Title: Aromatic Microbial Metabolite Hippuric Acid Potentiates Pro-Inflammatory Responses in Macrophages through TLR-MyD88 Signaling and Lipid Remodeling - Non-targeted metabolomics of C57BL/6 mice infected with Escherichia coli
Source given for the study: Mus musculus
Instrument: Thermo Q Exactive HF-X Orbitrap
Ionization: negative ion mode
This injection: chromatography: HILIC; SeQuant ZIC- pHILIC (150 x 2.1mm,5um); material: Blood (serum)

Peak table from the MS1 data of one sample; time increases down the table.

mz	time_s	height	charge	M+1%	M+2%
271.119	102	1.4e5	-	-	-
167.071	102	1.2e5	-	-	-
155.071	103	6.3e5	1	11	-
99.045	103	6.2e5	-	-	-
137.061	103	1.4e5	-	-	-
215.093	104	3.5e5	-	-	-
241.108	104	3.1e5	-	-	-
245.139	104	1.0e5	-	-	-
239.093	104	9.6e4	-	-	-
93.001	105	1.1e6	-	-	-
185.082	105	4.7e5	1	14	-
87.009	105	3.6e5	-	-	-
227.093	105	1.6e5	-	-	-
211.098	105	1.5e5	-	-	-
149.061	106	2.2e5	-	-	-
300.182	107	6.6e5	1	16	-
199.098	107	2.9e5	-	-	-
243.124	107	1.7e5	-	-	-
111.045	107	1.7e5	-	-	-
259.119	107	1.3e5	-	-	-
153.056	107	1.1e5	-	-	-
203.093	108	4.6e5	1	10	-
199.007	108	1.1e5	-	-	-
87.045	111	4.9e6	-	-	-
254.116	111	3.5e5	-	-	-
255.088	111	1.2e5	-	-	-
112.986	112	3.5e6	-	-	-
225.008	112	1.3e5	-	-	-
126.905	112	1.1e5	-	-	-
135.092	112	1.1e5	-	-	-
163.113	113	9.3e5	-	-	-
332.127	113	1.4e5	-	-	-
229.072	113	1.0e5	-	-	-
137.940	113	9.8e4	-	-	-
171.139	114	3.2e6	-	-	-
237.125	114	3.1e6	-	-	-
139.076	114	2.8e5	-	-	-
99.009	114	1.1e5	-	-	-
197.082	114	1.0e5	-	-	-
87.045	115	5.0e6	-	-	-
135.045	115	2.1e6	1	7	-
97.029	116	1.0e5	-	-	-
237.125	117	4.6e6	-	-	-
184.070	117	2.9e6	-	-	-
190.145	117	8.0e5	-	-	-
159.066	117	7.0e5	-	-	-
171.066	117	5.5e5	-	-	-
97.066	117	4.1e5	-	-	-
400.198	117	2.9e5	-	-	-
245.103	117	2.5e5	-	-	-
128.084	117	2.4e5	-	-	-
257.176	117	2.3e5	-	-	-
199.061	117	1.5e5	-	-	-
183.068	119	5.2e6	-	-	-
85.029	119	4.8e6	1	3	-
185.074	119	4.2e6	-	-	-
89.024	119	1.9e6	1	4	-
117.056	119	1.3e6	-	-	-
93.001	119	1.3e6	-	-	-
115.040	119	1.3e6	-	-	-
173.046	119	1.1e6	-	-	-
395.159	119	9.2e5	-	-	-
143.071	119	8.4e5	-	-	-
170.082	119	6.4e5	-	-	-
316.140	119	5.1e5	-	-	-
194.049	119	4.8e5	-	-	-
156.067	119	4.2e5	-	-	-
178.051	119	3.6e5	-	-	-
226.109	119	3.0e5	-	-	-
231.088	119	2.9e5	-	-	-
201.077	119	2.8e5	-	-	-
217.108	119	2.7e5	-	-	-
187.061	119	2.7e5	-	-	-
172.098	119	2.6e5	-	-	-
137.036	119	2.5e5	-	-	-
208.065	119	2.3e5	-	-	-
233.103	119	2.0e5	-	-	-
123.045	119	1.6e5	-	-	-
125.061	119	1.6e5	-	-	-
169.051	119	1.5e5	-	-	-
173.082	119	1.4e5	-	-	-
217.072	119	1.4e5	-	-	-
196.098	119	1.4e5	-	-	-
213.077	119	1.3e5	-	-	-
243.087	119	1.2e5	-	-	-
312.145	119	1.2e5	-	-	-
215.129	119	1.1e5	-	-	-
178.054	119	1.1e5	-	-	-
223.109	119	1.1e5	-	-	-
261.098	119	1.1e5	-	-	-
167.035	119	1.0e5	-	-	-
114.056	119	1.0e5	-	-	-
73.029	120	4.0e6	-	-	-
75.009	120	3.4e6	-	-	-
174.957	120	1.0e6	-	-	-
123.022	120	2.1e5	-	-	-
192.103	120	1.4e5	-	-	-
110.976	120	1.2e5	-	-	-
79.957	120	1.1e5	-	-	-
242.007	120	9.4e4	-	-	-
358.037	121	5.3e5	-	-	-
244.119	121	3.4e5	-	-	-
123.902	121	3.1e5	-	-	-
156.946	121	2.5e5	-	-	-
310.130	121	2.2e5	-	-	-
78.959	121	2.2e5	-	-	-
140.072	121	2.1e5	-	-	-
161.045	121	1.4e5	-	-	-
105.936	121	1.3e5	-	-	-
146.046	121	1.2e5	-	-	-
86.975	121	1.1e5	-	-	-
169.098	122	2.5e6	1	8	-
170.997	122	1.8e6	1	4	5
188.093	122	8.3e5	-	-	-
137.987	122	4.7e5	-	-	-
242.103	122	3.2e5	-	-	-
147.030	122	2.4e5	-	-	-
184.062	122	1.6e5	-	-	-
174.947	122	1.3e5	-	-	-
215.056	122	1.2e5	-	-	-
125.900	122	1.2e5	-	-	-
402.177	122	1.0e5	-	-	-
129.092	123	2.8e6	-	-	-
84.009	123	1.6e6	-	-	-
237.092	123	2.3e5	-	-	-
355.098	123	2.3e5	-	-	-
189.077	123	2.1e5	-	-	-
308.057	123	1.4e5	-	-	-
95.976	123	1.3e5	-	-	-
154.037	124	5.4e5	-	-	-
377.142	124	4.1e5	-	-	-
343.063	124	2.3e5	-	-	-
178.903	124	1.7e5	-	-	-
250.037	125	2.4e5	-	-	-
210.932	125	9.5e4	-	-	-
87.045	127	4.3e6	-	-	-
172.958	127	2.2e6	-	-	-
232.925	127	3.1e5	-	-	-
154.947	127	3.0e5	-	-	-
235.954	127	2.9e5	-	-	-
173.957	127	2.6e5	-	-	-
411.090	127	1.0e5	-	-	-
194.940	128	1.5e5	-	-	-
85.012	128	1.1e5	-	-	-
312.011	128	9.9e4	-	-	-
143.106	128	9.3e4	-	-	-
121.029	129	4.7e6	-	-	-
206.047	129	3.4e5	-	-	-
208.935	129	1.8e5	-	-	-
358.881	129	1.3e5	-	-	-
335.902	130	1.5e5	-	-	-
76.988	130	1.1e5	-	-	-
414.876	130	1.0e5	-	-	-
84.009	132	2.0e6	-	-	-
337.898	132	1.3e5	-	-	-
470.009	133	1.9e5	-	-	-
203.111	133	1.1e5	-	-	-
396.865	133	1.0e5	-	-	-
87.045	136	4.5e6	-	-	-
219.175	137	5.2e6	-	-	-
121.031	137	1.1e5	-	-	-
86.000	138	4.1e5	-	-	-
298.914	138	2.4e5	-	-	-
249.171	138	9.8e4	-	-	-
129.092	139	3.3e6	-	-	-
74.998	140	3.1e5	-	-	-
75.000	141	2.3e5	-	-	-
275.935	141	1.1e5	-	-	-
126.061	142	3.8e6	1	6	-
73.030	142	3.3e6	-	-	-
75.003	142	1.4e6	-	-	-
66.010	142	1.2e5	-	-	-
440.872	142	1.1e5	-	-	-
112.986	143	3.4e6	-	-	-
276.932	144	2.9e5	-	-	-
220.936	146	1.4e5	-	-	-
173.118	146	1.3e5	-	-	-
254.070	146	1.0e5	-	-	-
73.030	147	3.1e6	-	-	-
126.905	147	1.2e5	-	-	-
169.051	147	1.1e5	-	-	-
129.092	148	3.4e6	-	-	-
75.004	148	1.4e6	-	-	-
75.020	148	2.9e5	-	-	-
74.998	148	2.2e5	-	-	-
212.020	148	1.0e5	-	-	-
99.023	148	1.0e5	-	-	-
313.238	148	9.9e4	-	-	-
241.145	149	1.0e5	-	-	-
79.957	149	1.0e5	-	-	-
241.108	150	1.3e5	-	-	-
371.066	150	1.1e5	-	-	-
347.210	151	3.0e5	2	51	-
108.996	151	2.9e5	-	-	-
212.075	151	1.3e5	-	-	-
227.093	151	1.2e5	-	-	-
167.053	151	1.0e5	-	-	-
242.961	151	1.0e5	-	-	-
112.986	152	4.4e6	-	-	-
135.971	152	6.3e5	-	-	-
129.019	152	2.4e5	-	-	-
149.061	152	2.1e5	-	-	-
115.004	152	1.9e5	-	-	-
137.060	152	1.1e5	-	-	-
190.145	153	1.9e5	-	-	-
126.057	153	1.6e5	-	-	-
167.108	153	1.5e5	-	-	-
449.304	153	1.1e5	-	-	-
269.249	155	6.2e5	-	-	-
179.011	155	3.8e5	-	-	-
110.025	155	1.4e5	-	-	-
248.902	155	1.3e5	-	-	-
396.866	155	1.0e5	-	-	-
87.045	156	5.1e6	-	-	-
228.205	156	4.0e5	-	-	-
277.181	156	1.6e5	-	-	-
325.156	156	1.1e5	-	-	-
185.074	157	1.6e6	-	-	-
116.928	157	1.5e6	-	-	-
256.236	157	1.4e6	1	9	-
336.327	157	3.4e5	-	-	-
339.200	157	3.3e5	1	22	-
242.176	157	1.8e5	-	-	-
208.098	157	1.7e5	-	-	-
307.166	157	1.7e5	-	-	-
97.066	157	1.6e5	-	-	-
375.249	157	1.5e5	-	-	-
260.129	157	1.5e5	-	-	-
127.064	158	4.0e6	1	6	-
695.429	158	2.1e6	1	48	11
272.883	158	2.8e5	-	-	-
117.929	158	1.8e5	-	-	-
301.217	158	1.8e5	-	-	-
137.024	158	1.3e5	-	-	-
152.072	158	1.3e5	-	-	-
311.296	158	1.3e5	-	-	-
297.280	158	1.2e5	-	-	-
237.125	159	4.6e6	1	14	3
171.139	159	4.2e6	-	-	-
129.092	159	3.7e6	-	-	-
227.202	159	2.9e6	-	-	-
241.217	159	9.8e5	1	24	-
281.249	159	7.1e5	-	-	-
184.065	159	5.8e5	-	-	-
248.080	159	5.3e5	-	-	-
159.103	159	1.6e5	-	-	-
235.121	159	1.6e5	-	-	-
371.066	159	1.4e5	-	-	-
269.212	159	1.3e5	-	-	-
373.115	159	1.3e5	-	-	-
257.176	159	1.1e5	-	-	-
112.986	160	5.4e6	-	-	-
73.030	160	3.3e6	-	-	-
125.055	160	2.7e6	1	11	27
163.113	160	1.5e6	1	13	-
154.087	160	8.2e5	1	14	-
213.015	160	6.6e5	-	-	-
130.944	160	4.7e5	-	-	-
169.087	160	4.6e5	-	-	-
115.921	160	4.5e5	-	-	-
133.087	160	4.4e5	-	-	-
127.040	160	3.9e5	-	-	-
99.045	160	3.8e5	-	-	-
127.076	160	3.4e5	-	-	-
130.931	160	2.7e5	-	-	-
221.082	160	2.3e5	-	-	-
98.066	160	2.2e5	-	-	-
199.076	160	2.0e5	-	-	-
195.906	160	2.0e5	-	-	-
123.045	160	1.6e5	-	-	-
299.202	160	1.6e5	-	-	-
279.164	160	1.6e5	-	-	-
253.217	160	1.5e5	-	-	-
419.293	160	1.4e5	-	-	-
243.124	160	1.4e5	-	-	-
128.084	160	1.3e5	-	-	-
219.179	160	1.1e5	-	-	-
150.003	160	1.0e5	-	-	-
91.957	160	1.0e5	-	-	-
211.098	160	9.5e4	-	-	-
217.108	160	9.4e4	-	-	-
369.150	161	2.8e6	-	-	-
391.132	161	2.0e6	-	-	-
129.056	161	1.5e6	1	8	-
395.159	161	1.5e6	1	8	-
117.056	161	1.3e6	-	-	-
283.997	161	9.5e5	-	-	-
154.061	161	6.5e5	-	-	-
196.025	161	6.4e5	-	-	-
138.066	161	6.4e5	-	-	-
145.051	161	6.2e5	-	-	-
178.051	161	5.9e5	-	-	-
206.053	161	5.1e5	-	-	-
139.078	161	4.5e5	-	-	-
199.595	161	4.0e5	-	-	-
141.011	161	3.0e5	-	-	-
68.996	161	3.0e5	-	-	-
297.243	161	2.9e5	-	-	-
208.065	161	2.7e5	-	-	-
349.206	161	2.6e5	-	-	-
159.066	161	2.6e5	-	-	-
238.109	161	2.5e5	-	-	-
226.109	161	2.3e5	-	-	-
326.188	161	2.2e5	-	-	-
231.087	161	2.1e5	-	-	-
193.108	161	2.1e5	-	-	-
187.098	161	2.0e5	-	-	-
114.936	161	1.8e5	-	-	-
220.048	161	1.8e5	-	-	-
128.068	161	1.8e5	-	-	-
83.025	161	1.7e5	-	-	-
384.033	161	1.6e5	-	-	-
126.905	161	1.5e5	-	-	-
149.009	161	1.4e5	-	-	-
293.180	161	1.4e5	-	-	-
241.181	161	1.3e5	-	-	-
377.237	161	1.3e5	-	-	-
234.158	161	1.2e5	-	-	-
201.113	161	1.2e5	-	-	-
225.150	161	1.1e5	-	-	-
166.040	161	1.1e5	-	-	-
151.076	161	1.0e5	-	-	-
233.191	161	9.6e4	-	-	-
423.002	162	1.2e6	-	-	-
208.074	162	6.0e5	-	-	-
136.991	162	5.8e5	-	-	-
215.093	162	5.5e5	-	-	-
400.198	162	5.2e5	-	-	-
177.092	162	2.9e5	-	-	-
247.067	162	2.6e5	-	-	-
184.800	162	2.0e5	-	-	-
300.182	162	2.0e5	-	-	-
183.346	162	2.0e5	-	-	-
145.087	162	1.9e5	-	-	-
240.144	162	1.8e5	-	-	-
282.252	162	1.6e5	-	-	-
99.009	162	1.6e5	-	-	-
170.082	162	1.6e5	-	-	-
132.929	162	1.5e5	-	-	-
213.077	162	1.5e5	-	-	-
397.198	162	1.4e5	-	-	-
229.108	162	1.3e5	-	-	-
270.252	162	1.2e5	-	-	-
95.014	162	1.1e5	-	-	-
223.109	162	1.1e5	-	-	-
265.164	162	1.0e5	-	-	-
268.054	162	1.0e5	-	-	-
242.983	164	1.3e6	-	-	-
129.031	164	3.4e5	-	-	-
111.020	164	2.5e5	-	-	-
156.067	164	2.0e5	-	-	-
75.021	164	2.0e5	-	-	-
201.077	164	2.0e5	-	-	-
203.111	164	1.8e5	-	-	-
248.582	164	1.8e5	-	-	-
113.989	164	1.2e5	-	-	-
165.056	164	1.1e5	-	-	-
181.087	164	1.1e5	-	-	-
241.093	165	4.5e6	-	-	-
137.023	165	3.0e5	-	-	-
137.036	165	2.7e5	-	-	-
546.188	165	1.2e5	-	-	-
197.155	165	1.0e5	-	-	-
175.072	166	5.9e5	-	-	-
171.139	168	2.9e6	-	-	-
89.024	168	1.6e6	-	-	-
170.119	168	1.8e5	-	-	-
130.087	168	9.5e4	-	-	-
75.014	169	5.7e5	-	-	-
251.165	169	1.5e5	-	-	-
129.092	170	3.3e6	-	-	-
126.061	171	5.2e6	-	-	-
76.970	171	7.4e5	-	-	-
110.976	171	3.6e5	-	-	-
275.089	173	1.1e5	-	-	-
76.012	174	3.2e6	-	-	-
171.139	174	2.8e6	-	-	-
75.003	174	4.8e5	-	-	-
229.144	174	1.7e5	-	-	-
167.054	174	9.5e4	-	-	-
114.069	175	1.2e5	-	-	-
184.066	175	1.0e5	-	-	-
76.012	176	3.0e6	-	-	-
129.019	177	1.6e5	-	-	-
171.139	178	3.1e6	-	-	-
183.068	178	3.4e5	-	-	-
166.051	178	3.0e5	-	-	-
82.954	178	1.6e5	-	-	-
75.021	178	1.4e5	-	-	-
241.072	178	1.0e5	-	-	-
73.029	179	3.8e6	-	-	-
129.092	179	3.4e6	-	-	-
75.005	179	1.8e5	-	-	-
112.986	180	3.6e6	-	-	-
76.970	180	7.1e5	-	-	-
75.014	180	4.4e5	-	-	-
75.015	183	3.1e5	-	-	-
89.024	184	1.6e6	-	-	-
167.054	184	1.0e5	-	-	-
112.040	185	9.7e4	-	-	-
